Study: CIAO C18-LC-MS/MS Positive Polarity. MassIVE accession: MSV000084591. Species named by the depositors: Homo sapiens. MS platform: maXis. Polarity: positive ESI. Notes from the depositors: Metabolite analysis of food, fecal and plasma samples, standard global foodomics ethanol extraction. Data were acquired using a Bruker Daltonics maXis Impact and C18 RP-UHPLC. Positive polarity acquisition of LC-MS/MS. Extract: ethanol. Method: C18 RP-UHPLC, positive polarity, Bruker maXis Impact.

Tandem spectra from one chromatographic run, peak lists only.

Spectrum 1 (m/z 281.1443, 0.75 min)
136.074	100
119.049	26
123.076	20
91.054	14
223.094	11
137.076	10
135.112	7
121.099	7
120.078	7
279.096	6
137.094	6
107.044	5
135.085	4
149.022	4
182.060	4
81.070	4

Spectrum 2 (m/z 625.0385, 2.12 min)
622.029	100
623.031	19
540.006	12
477.989	5
558.017	4
475.993	3
393.970	3
455.987	2

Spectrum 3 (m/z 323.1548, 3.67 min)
164.070	100
136.074	39
124.074	31
182.080	14
165.071	11
96.080	7
137.081	5
321.169	3
123.079	3
125.078	3
265.106	3
277.145	3
139.006	3
163.111	2
177.089	2
177.126	2
235.131	2

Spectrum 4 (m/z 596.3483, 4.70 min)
344.171	100
343.165	50
345.174	48
593.328	22
470.263	16
469.254	14
468.247	13
594.333	10
346.177	7
471.268	5
596.352	4
285.157	2

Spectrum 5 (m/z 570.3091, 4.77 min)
412.321	100
510.289	89
570.309	60
353.179	57
255.211	33
394.310	31
463.252	28
413.324	28
511.290	28
430.333	25
161.133	24
492.277	18
454.333	15
472.341	14
552.299	14
431.338	13
395.313	11
365.283	11
512.291	9
354.183	9
273.221	8
165.091	8
383.297	8
209.078	7
121.065	7
473.344	6
455.332	6
464.255	6

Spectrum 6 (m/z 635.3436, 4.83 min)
387.192	100
388.193	26
464.217	23
465.224	21
511.263	17
466.231	16
510.256	15
589.299	13
590.306	6
357.147	6
358.152	5
389.198	4
591.317	4
421.236	4
386.183	4
467.239	4
468.247	3
512.273	3
348.207	3
299.137	3
209.080	3
406.211	3
447.211	2
197.078	2
392.197	2
329.157	2

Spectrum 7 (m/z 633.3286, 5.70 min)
587.288	100
508.246	96
299.139	73
509.249	31
588.286	29
197.075	27
181.084	18
300.142	17
480.211	17
123.042	17
329.157	16
137.055	15
481.214	14
209.077	14
452.219	13
255.121	13
269.132	13
355.262	12
123.082	12
462.203	11
631.322	11
301.152	10
193.080	10
179.108	10
251.123	10
235.129	10
589.289	10
281.136	9

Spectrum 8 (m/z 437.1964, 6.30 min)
437.193	100
193.085	18
265.103	15
123.079	13
253.141	10
251.089	10
99.043	9
209.076	9
181.084	9
137.096	8
249.106	8
122.068	8
97.064	7
175.026	7
161.098	7
121.063	7
121.101	7
107.044	7
119.087	6
177.087	6
307.116	6
179.062	6
435.192	6
267.123	6
113.060	6
251.125	6
169.085	5
111.080	5

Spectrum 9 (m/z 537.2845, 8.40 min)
537.285	100
509.290	38
510.293	13
437.269	10
522.263	7
511.297	4
422.245	4
508.250	3
438.276	3
123.040	3
363.170	3
209.077	3
523.264	3
449.230	3
293.137	3
295.115	3
237.109	3
435.253	2
197.076	2
223.096	2
283.116	2
193.085	2
97.064	2
123.080	2
279.121	2
436.263	2
295.153	2
181.083	2

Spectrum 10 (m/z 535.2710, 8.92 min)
535.271	100
507.276	8
123.041	8
435.254	7
123.079	7
181.083	6
255.120	6
197.077	5
508.276	5
533.389	5
447.222	5
137.057	5
109.100	5
193.083	4
195.098	4
237.110	4
223.092	4
533.276	4
506.227	3
279.120	3
434.245	3
169.085	3
179.106	3
295.155	3
211.093	3
295.112	3
179.070	3
265.104	3

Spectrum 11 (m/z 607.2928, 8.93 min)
607.291	100
137.055	35
209.078	33
123.041	33
197.078	32
181.084	28
193.084	25
211.096	23
123.078	22
237.109	22
329.156	20
195.097	20
139.072	19
123.115	18
533.253	17
309.134	16
295.150	15
235.131	14
179.104	14
345.151	14
309.161	14
323.143	13
267.120	13
341.158	13
605.402	13
163.071	12
271.114	12
265.106	12

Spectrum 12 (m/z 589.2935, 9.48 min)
301.154	100
329.156	23
123.040	23
302.156	21
255.119	20
181.083	18
197.077	16
587.466	14
123.080	12
195.098	11
137.057	11
209.078	10
341.154	8
311.149	8
97.064	8
587.301	8
211.094	7
179.103	7
99.043	7
269.135	6
101.059	6
237.108	5
239.123	5
325.159	5
299.139	5
223.093	5
267.118	5
283.113	5
